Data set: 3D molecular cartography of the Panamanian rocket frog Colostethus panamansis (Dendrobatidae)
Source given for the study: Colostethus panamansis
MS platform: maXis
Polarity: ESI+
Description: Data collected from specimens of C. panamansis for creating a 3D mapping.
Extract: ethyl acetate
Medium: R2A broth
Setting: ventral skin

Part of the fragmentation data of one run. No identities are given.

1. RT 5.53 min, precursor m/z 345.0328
peak_mz: 332.1841 307.1883 264.0584 245.1402 244.2191 244.1322 237.9149 227.1002 221.0848 208.9494 197.1038 194.0707 192.0515 190.9626 189.1152 187.9137 185.0812 178.9436 173.0181 155.0137 153.0383 152.0556 150.0901 148.0745 147.0757 147.0370 135.0251 130.0470 117.0028 115.0885 114.0576 110.0582 110.0321 109.0487 109.0288 98.9843
abundance: 5 7 6 8 5 31 5 15 6 7 11 5 6 5 5 6 5 11 24 6 9 100 7 7 12 7 8 13 7 8 18 7 6 5 5 70

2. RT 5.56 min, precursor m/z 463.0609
peak_mz: 365.2004 290.1304 274.0919 273.0346 264.0320 256.0754 256.0277 255.0229 244.1580 238.0290 237.0181 231.1106 230.1145 220.0155 219.0060 215.1001 192.0760 191.0074 187.1082 185.0892 173.0998 159.0095 158.0537 157.0526 145.0630 140.9927 140.0419 139.0381 133.0634 126.9462 122.0294 121.0480 121.0294 114.0551 111.0470 98.9821
abundance: 6 11 7 31 6 7 6 9 6 6 44 7 6 10 100 16 8 25 19 9 6 8 9 11 8 33 19 47 6 7 7 10 7 6 16 9

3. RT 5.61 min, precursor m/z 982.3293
peak_mz: 811.2843 666.2239 651.2372 650.2111 649.2242 489.1755 488.1695 487.1646 327.1203 326.1131 325.1122 289.0910 283.0163 163.0611 145.0490 97.0283
abundance: 10 3 3 5 13 4 8 43 4 22 100 8 5 26 29 4

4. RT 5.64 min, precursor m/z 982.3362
peak_mz: 811.2798 650.2241 649.2176 489.1669 488.1660 487.1668 327.1196 326.1181 325.1132 289.0862 243.0262 237.0145 164.0656 163.0560 145.0502
abundance: 5 6 5 4 5 32 4 10 100 10 4 3 4 19 10

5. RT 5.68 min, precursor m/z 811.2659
peak_mz: 678.1938 677.7018 545.0069 516.1403 470.9946 326.1256 325.1134 289.0889 241.0618 214.9891 164.0626 163.0598 146.0512 145.0481 127.0376 118.0909 109.0271
abundance: 3 5 3 4 4 4 55 16 4 3 5 71 7 100 29 4 5

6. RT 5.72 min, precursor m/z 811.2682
peak_mz: 677.6996 677.2216 470.9966 427.0775 344.0917 326.1203 325.1124 309.0317 291.0405 290.0976 289.0905 277.1348 271.0788 253.0825 181.0749 164.0637 163.0601 162.9288 146.0504 145.0496 128.0441 127.0384
abundance: 4 3 4 3 4 8 53 3 3 4 12 4 5 3 4 6 60 3 6 100 4 13

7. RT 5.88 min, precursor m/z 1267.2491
peak_mz: 1071.2993 845.1653 748.2034 747.1943 650.2177 649.2191 585.1419 522.0679 521.0674 488.1738 487.1635 424.0916 423.0913 327.1193 326.1153 325.1128 289.0897 262.0393 261.0369 163.0599 145.0483
abundance: 3 7 8 24 5 19 7 3 10 9 37 7 60 4 15 100 6 3 60 15 9

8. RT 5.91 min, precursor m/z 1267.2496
peak_mz: 845.1716 748.1968 747.1959 650.2216 649.2174 585.1475 521.0667 488.1677 487.1663 424.0930 423.0899 327.1190 326.1189 325.1127 262.0397 261.0368 225.0153 163.0583 145.0492
abundance: 8 8 22 5 18 8 11 6 34 11 61 3 13 100 5 56 3 14 8

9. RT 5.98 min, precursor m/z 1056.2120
peak_mz: 846.1818 845.1694 748.2010 747.1942 650.2155 649.2177 585.1447 521.0702 488.1709 487.1661 424.0926 423.0902 326.1154 325.1122 289.0916 262.0407 261.0369 225.0130 163.0583 145.0492
abundance: 4 14 11 27 6 27 11 17 7 36 8 76 21 100 6 10 84 4 16 9

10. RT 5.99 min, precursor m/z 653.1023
peak_mz: 623.0789 559.0145 541.0010 529.1048 507.1560 506.1370 479.0540 474.1017 465.0482 462.0331 461.0357 423.0940 347.0917 346.0900 344.0844 338.9023 326.1187 325.1131 295.1031 289.0989 263.0616 261.0370 241.0614 231.0236 225.0138 183.0017 164.0632 163.1344 163.0613 146.0540 145.0492 127.0386 116.9932 109.0294 98.9842 97.0298
abundance: 4 19 4 6 5 15 9 6 6 9 73 8 16 8 71 5 5 29 6 4 9 100 5 6 46 6 6 5 26 12 58 14 7 6 23 15

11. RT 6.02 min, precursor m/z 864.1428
peak_mz: 785.1455 769.1721 649.2239 559.0208 507.1516 506.1407 488.1631 487.1704 474.0958 461.0309 446.0720 445.0731 425.1096 424.0804 423.0889 348.1091 347.0940 344.0844 327.1220 326.1151 325.1154 289.0913 263.0414 262.0398 261.0365 225.0171 163.0592 145.0485 98.9834
abundance: 11 7 3 6 4 14 3 11 4 4 6 58 4 4 21 5 100 11 4 9 36 6 4 4 68 15 24 13 3

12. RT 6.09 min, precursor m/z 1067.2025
peak_mz: 868.1577 867.1593 847.1830 846.1820 845.1688 811.2713 770.1655 769.1742 749.2036 748.1982 747.1992 650.2258 649.2158 585.1395 522.0715 521.0646 489.1687 488.1729 487.1664 446.0764 445.0727 425.0924 424.0926 423.0885 348.0912 347.0933 327.1139 326.1136 325.1120 289.0887 279.0463 262.0387 261.0356 163.0592 145.0511 98.9855
abundance: 12 28 3 6 18 5 4 10 4 13 38 6 21 8 5 15 4 13 37 12 50 5 11 77 3 23 5 19 100 6 4 7 82 13 7 5

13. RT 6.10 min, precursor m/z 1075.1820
peak_mz: 947.2120 883.1204 867.1550 845.1772 785.1516 766.1671 748.2025 747.1991 717.6762 717.1720 668.1881 649.2208 586.1458 585.1426 555.1324 521.0806 521.0552 506.1438 488.1732 487.1641 461.0438 445.0727 424.0915 423.0875 347.1003 326.1153 325.1117 295.1051 289.0945 263.0432 262.0396 261.0362 225.0114 163.0601 145.0489 98.9830
abundance: 4 20 6 4 6 4 5 16 9 5 9 15 6 6 10 7 7 11 4 33 6 7 8 67 7 10 100 5 5 5 10 77 4 19 14 4

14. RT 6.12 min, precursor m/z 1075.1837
peak_mz: 884.1308 883.1205 867.1471 846.1541 845.1887 816.1589 815.1536 786.1370 785.1400 766.1737 747.1891 717.1954 668.7010 651.2031 650.2254 649.2213 585.1502 555.6262 555.1279 521.0889 506.1456 489.1708 488.1734 487.1670 461.0420 445.0724 424.0887 423.0890 347.0955 344.0836 326.1147 325.1136 261.0365 225.0236 163.0597 145.0484
abundance: 6 39 13 8 14 6 8 6 7 12 17 16 8 7 14 24 6 7 17 8 12 6 12 38 13 25 15 69 12 9 8 100 85 9 25 12

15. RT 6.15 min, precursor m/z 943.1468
peak_mz: 793.0587 686.0299 649.2175 628.2610 600.2197 518.3284 503.1228 501.1834 487.1635 477.0048 475.9895 456.2584 445.0937 424.0944 423.0881 363.1544 326.1162 325.1138 319.1201 307.0870 289.0862 279.0457 271.0718 262.0350 261.1222 261.0380 227.0213 225.0143 201.0035 165.0636 164.0565 163.0579 147.0492 145.0462 98.9836 96.0428
abundance: 5 5 10 6 4 4 4 4 16 4 6 4 4 7 23 6 20 88 4 4 4 5 4 4 8 100 4 8 4 4 4 21 4 27 11 4

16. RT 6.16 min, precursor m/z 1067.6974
peak_mz: 868.1642 867.1599 846.1705 845.1808 770.1828 769.1848 748.2053 747.1898 650.2213 649.2166 585.1369 521.0740 489.1716 488.1648 487.1644 446.0692 445.0701 424.0885 423.0899 348.1034 347.0946 327.1219 326.1156 325.1128 289.0981 262.0410 261.0365 225.0142 163.0594 145.0486
abundance: 7 30 3 15 4 8 11 26 7 16 8 12 4 4 37 8 47 8 61 5 18 4 17 100 3 4 65 4 13 6

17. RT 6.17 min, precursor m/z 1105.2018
peak_mz: 1071.3057 895.8017 846.1849 845.1696 839.7258 793.1305 748.1932 747.3189 747.1978 651.2216 650.2228 649.2232 603.1577 586.1465 585.2943 585.1404 522.0820 521.0693 517.2227 488.1674 487.1663 425.1000 424.0965 423.0928 387.0840 326.1223 325.1145 289.0897 279.0518 262.0399 261.0378 260.1711 260.1435 243.0378 163.0605 145.0521
abundance: 6 4 6 24 4 5 11 4 41 5 3 20 3 5 4 12 5 18 4 7 43 4 12 74 4 13 100 8 7 7 53 4 4 4 7 6

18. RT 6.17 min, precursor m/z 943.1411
peak_mz: 649.1141 638.0465 625.3433 585.1458 521.0680 519.1568 487.1742 430.1836 424.0971 423.0894 405.0149 326.1151 326.0846 325.1115 322.0872 307.1088 290.0958 279.0489 263.0434 262.0366 261.0365 253.0746 225.0179 216.9643 195.0040 173.0246 164.0639 163.0582 152.0570 147.0508 145.0497 127.0376 98.9888
abundance: 3 3 5 4 4 3 5 4 4 30 4 15 4 75 4 6 4 4 4 4 100 3 21 3 3 5 3 28 3 4 15 4 5

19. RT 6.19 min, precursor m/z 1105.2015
peak_mz: 1071.3383 847.1741 846.1697 845.1729 749.2015 748.2099 747.2010 650.2222 649.2286 631.0541 585.1389 521.0678 488.1743 487.1636 451.1379 445.0706 425.0867 424.0862 423.0866 326.1200 325.1124 295.1185 289.0903 261.0344 225.0191 163.0570 98.0340
abundance: 7 4 9 30 4 8 36 15 18 3 6 22 8 33 4 3 7 11 79 14 100 3 3 72 7 15 3

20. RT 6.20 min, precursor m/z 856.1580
peak_mz: 845.1605 769.1714 747.2070 649.2437 609.1104 585.1367 521.0580 489.1754 488.1661 487.1678 446.0768 445.0699 424.0969 423.0910 416.8773 348.0926 347.0938 326.1169 325.1102 279.0389 271.0839 262.0442 261.0347 225.0125 181.0680 163.0588 145.0495 127.0355 98.9848
abundance: 4 7 4 5 3 5 4 3 3 22 11 100 5 48 8 11 92 9 79 4 5 9 78 14 4 25 30 5 14

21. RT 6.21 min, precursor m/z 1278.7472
peak_mz: 1191.2532 1169.2837 1071.3088 973.3123 868.1520 867.1473 846.1583 845.1714 811.2991 811.2658 769.1836 749.1894 748.1948 747.1965 651.2227 650.2137 649.7347 649.2228 585.1354 521.0767 488.1658 487.1647 446.0775 445.0707 424.0968 423.0895 387.0668 347.0935 327.1135 326.1127 325.1130 289.0944 261.0360 225.0132 163.0581 145.0497
abundance: 5 12 7 7 10 34 11 46 7 5 11 12 13 65 5 13 5 40 11 15 8 37 6 22 8 67 6 10 6 9 100 6 72 8 17 7

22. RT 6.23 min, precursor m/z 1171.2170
peak_mz: 1169.2749 977.2188 879.2473 846.1782 845.1631 811.2624 748.2027 747.1971 747.1116 653.1182 650.2224 649.2195 649.1463 619.2012 585.1485 555.1549 555.1151 521.0693 488.1651 487.1632 487.0883 457.1476 445.0651 425.0827 424.0952 423.0924 347.0857 326.1121 326.0533 325.1136 325.0338 289.0882 261.0368 225.0192 163.0601 145.0511
abundance: 10 9 5 12 33 5 13 36 6 5 12 32 10 5 8 9 5 14 11 41 6 14 5 7 14 100 5 11 7 95 11 7 66 7 17 11

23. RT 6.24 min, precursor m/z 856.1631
peak_mz: 845.1666 770.1802 769.1694 748.2056 747.2055 671.2085 649.2334 585.1562 545.0170 521.0746 487.1697 447.0592 446.0775 445.0719 423.0871 416.8752 382.9725 348.0972 347.0944 327.1137 326.1174 325.1118 289.0899 279.0435 271.0828 263.0455 262.0499 261.0376 225.0168 163.0600 145.0493 98.9833
abundance: 7 5 7 4 7 4 7 4 3 7 13 4 11 59 34 5 4 15 100 3 17 79 7 4 6 4 6 86 16 31 31 7

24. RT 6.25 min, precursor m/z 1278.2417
peak_mz: 1267.2512 1170.2803 1169.2733 1071.3081 973.3353 869.1544 868.1577 867.1614 846.1874 845.1666 811.2716 769.1871 748.2016 747.1949 652.2216 651.2180 650.2301 649.2163 613.2141 585.1452 521.0678 488.1660 487.1692 446.0721 445.0709 424.0918 423.0888 419.4544 387.0664 347.0963 325.1125 262.0413 261.0358 165.0592 163.0594 145.0507
abundance: 8 8 13 10 6 6 11 53 16 55 8 12 19 74 7 16 10 42 6 8 32 16 63 9 39 17 93 8 7 13 100 6 74 7 9 9

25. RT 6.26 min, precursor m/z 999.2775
peak_mz: 899.1156 811.2722 747.2096 702.1389 694.9603 659.7801 650.2137 649.2270 585.1456 489.1728 488.1805 487.1632 475.9966 470.1543 424.0876 423.0910 366.1738 347.0952 326.1193 325.1149 289.0946 262.0400 261.0379 224.0567 164.0657 163.0602 145.0500
abundance: 3 4 6 4 5 3 4 18 3 4 6 35 6 3 6 17 3 3 12 100 3 6 53 3 5 6 8

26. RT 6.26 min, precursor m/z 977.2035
peak_mz: 883.1102 785.1484 691.3098 668.6953 559.0140 510.0031 507.1611 506.1322 504.7334 487.1671 461.0458 457.1369 423.0938 399.7295 374.1118 347.1009 345.6565 326.1151 325.1110 325.0376 295.0990 290.0918 281.1116 261.0374 243.1074 225.0256 194.9971 182.0756 164.0680 163.1407 163.0604 145.0514 133.0468 127.0381 98.9851 97.0269
abundance: 17 7 5 9 6 5 6 11 7 10 10 9 27 8 7 13 7 26 100 10 8 10 6 68 9 13 5 7 7 6 67 56 7 7 9 9

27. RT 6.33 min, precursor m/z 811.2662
peak_mz: 786.1309 687.1248 597.6669 537.1843 506.1431 476.7548 472.0676 470.0365 391.1057 388.2080 386.1813 386.0171 359.2210 347.1004 341.0826 338.1682 326.1169 325.1119 307.1024 289.0932 271.0769 181.0732 163.0584 145.0502 127.0369 112.0481 100.0497 97.0276
abundance: 7 9 7 8 9 8 6 12 7 6 7 13 7 18 6 6 10 51 10 32 8 13 100 86 23 8 6 13

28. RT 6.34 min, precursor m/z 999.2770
peak_mz: 973.3188 747.2049 649.2206 578.2442 521.0582 488.1735 487.1674 424.1029 423.0897 327.1207 326.1158 325.1130 289.0855 262.0424 261.0352 225.0135 163.0605 146.0523 145.0480
abundance: 3 4 15 3 6 8 35 4 16 4 15 100 4 5 36 3 16 4 6

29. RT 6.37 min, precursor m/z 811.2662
peak_mz: 714.3671 596.1674 544.0459 536.6457 525.7449 509.2185 487.1645 435.7056 392.1831 388.1238 387.6960 386.0122 378.0290 358.2492 353.0825 352.0741 337.0827 329.0013 326.1239 325.1120 289.0911 273.1683 261.0276 259.0828 227.0650 181.0720 163.0596 147.1140 147.0520 146.0508 145.0496 127.0395 112.0549 109.0331 98.9829
abundance: 5 9 6 6 8 6 5 9 8 5 5 5 9 6 8 5 7 6 8 77 7 9 6 8 5 7 100 7 7 7 66 17 7 7 7

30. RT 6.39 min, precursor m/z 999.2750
peak_mz: 747.1957 649.2193 488.1637 487.1603 477.0021 475.9959 445.0731 423.0912 326.1166 325.1118 307.1041 289.0901 271.0851 261.0355 225.0139 163.0596 145.0489
abundance: 6 15 5 37 4 9 4 21 20 100 3 4 4 47 5 19 13

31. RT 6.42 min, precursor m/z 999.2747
peak_mz: 811.2684 800.0978 748.1927 747.1957 702.1319 649.2239 585.1494 521.0646 488.1717 487.1632 476.0049 424.0916 423.0870 327.1184 326.1172 325.1128 289.0927 261.0364 225.0140 163.0601 145.0486 127.0374 98.9904
abundance: 6 3 3 4 6 16 3 6 6 26 9 5 30 4 18 100 9 40 4 28 17 6 3

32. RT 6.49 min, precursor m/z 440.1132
peak_mz: 379.2006 347.0906 344.0852 342.1379 325.1126 274.9879 263.0515 261.0347 255.0454 253.0862 242.9342 237.0221 231.1033 225.0894 225.0116 213.0068 194.9989 191.0386 189.0838 185.0372 168.0630 164.0592 163.0591 162.0776 161.9151 156.0949 147.0510 146.0530 145.0485 127.0393 116.9938 115.0402 109.0288 101.0236 98.9836 97.0281
abundance: 4 3 6 5 5 4 10 8 6 3 3 4 3 7 4 4 5 6 3 4 3 6 8 8 6 3 4 8 67 34 8 7 17 4 100 36

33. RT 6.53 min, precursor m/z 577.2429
peak_mz: 577.2454 529.2100 479.0060 417.2045 361.1742 330.1496 329.1478 316.1471 313.9528 310.1159 288.1529 275.9944 262.1016 245.0922 244.0935 229.1193 229.0862 227.0700 217.1732 217.0819 215.1004 202.0819 195.0718 189.0855 187.1058 182.0410 181.0605 172.0758 171.0758 156.0837 155.0843 152.0500 127.0440 119.0771 112.0532 98.9829
abundance: 8 6 7 7 7 7 7 25 12 9 9 22 14 9 39 38 8 17 8 100 7 9 7 15 20 8 11 11 18 8 33 8 14 7 8 16

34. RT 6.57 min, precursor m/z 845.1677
peak_mz: 452.1498 423.0894 326.1222 325.1119 289.0966 262.0414 261.0373 226.0168 225.0144 164.0650 163.0595 145.0493 127.0377 98.9834 97.0275
abundance: 3 12 5 57 4 11 100 5 23 7 68 46 17 41 4

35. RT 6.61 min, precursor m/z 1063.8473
peak_mz: 811.2804 650.2144 649.2145 568.7095 488.1680 487.1650 423.0930 342.1395 327.1230 326.1147 325.1137 289.0914 164.0609 163.0583 145.0484
abundance: 9 5 16 3 3 27 4 3 6 10 100 6 3 17 16

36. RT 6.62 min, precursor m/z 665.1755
peak_mz: 636.1970 623.0552 623.0159 622.0256 554.3369 487.1616 467.0561 455.9860 432.0650 404.2254 398.6606 386.9360 357.0959 352.1060 350.0999 347.0963 326.1261 320.1443 244.1054 243.0974 242.0832 231.1019 229.0074 226.0874 225.0861 225.0134 197.0941 167.0775 164.0655 163.0580 145.0501 143.1129 128.0387 103.0298 98.9836 97.0223
abundance: 4 5 5 65 3 5 5 3 5 5 4 3 3 3 4 10 4 4 8 75 4 7 8 3 100 6 7 4 5 6 16 4 3 4 9 5

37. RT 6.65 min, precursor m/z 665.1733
peak_mz: 622.0279 558.0186 555.1617 540.1064 539.9995 436.6854 416.9654 402.1894 360.1868 347.0925 314.1041 309.0655 299.1293 286.9872 285.9176 261.0375 245.1407 245.1167 244.1058 243.0968 243.0643 241.0862 229.0084 226.0868 225.0836 209.0134 197.0901 197.0535 163.0617 155.0819 145.0474 138.0561 132.0678 127.0402 103.0000 98.9828
abundance: 66 6 5 5 10 6 5 5 5 9 5 4 5 5 5 20 5 5 10 71 5 7 5 19 100 6 5 5 7 6 26 5 7 6 5 6

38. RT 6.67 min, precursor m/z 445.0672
peak_mz: 416.2286 402.1285 348.1067 347.0939 321.0950 316.9290 314.1458 291.0224 288.1202 286.9801 264.1363 255.2053 251.1050 249.0158 244.1035 243.0972 235.1133 231.1053 226.0864 225.0846 213.0843 211.0382 197.0920 195.0077 188.0742 185.0973 185.0411 181.0968 173.0298 171.1134 160.0431 155.0746 152.0554 148.9335 139.0556 102.0570
abundance: 6 4 10 100 4 4 4 4 5 5 4 4 4 4 8 13 5 4 11 35 7 4 24 5 4 8 11 5 4 4 4 6 12 4 6 4

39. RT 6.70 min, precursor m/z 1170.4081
peak_mz: 649.2126 488.1693 487.1601 327.1212 326.1134 325.1143 290.0949 289.0893 243.0981 163.0602 145.0478 127.0403 97.0284
abundance: 5 5 18 7 18 100 5 11 4 40 18 5 4

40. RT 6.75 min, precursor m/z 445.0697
peak_mz: 355.1407 348.1010 347.0953 287.1229 286.1063 264.1012 247.0536 243.0970 234.1292 229.0078 226.0982 225.0877 222.1019 206.1393 205.1175 201.0888 198.1004 196.1102 195.0755 185.0416 178.0503 174.0928 172.9515 159.0739 155.1170 155.0811 153.0472 152.0539 144.0623 135.0417 130.1096 112.0759 103.0609 98.9840 98.0569 96.0841
abundance: 6 6 100 5 5 5 12 19 5 6 6 37 5 5 5 9 4 4 5 10 6 6 5 5 5 11 4 21 4 5 4 6 7 6 8 5
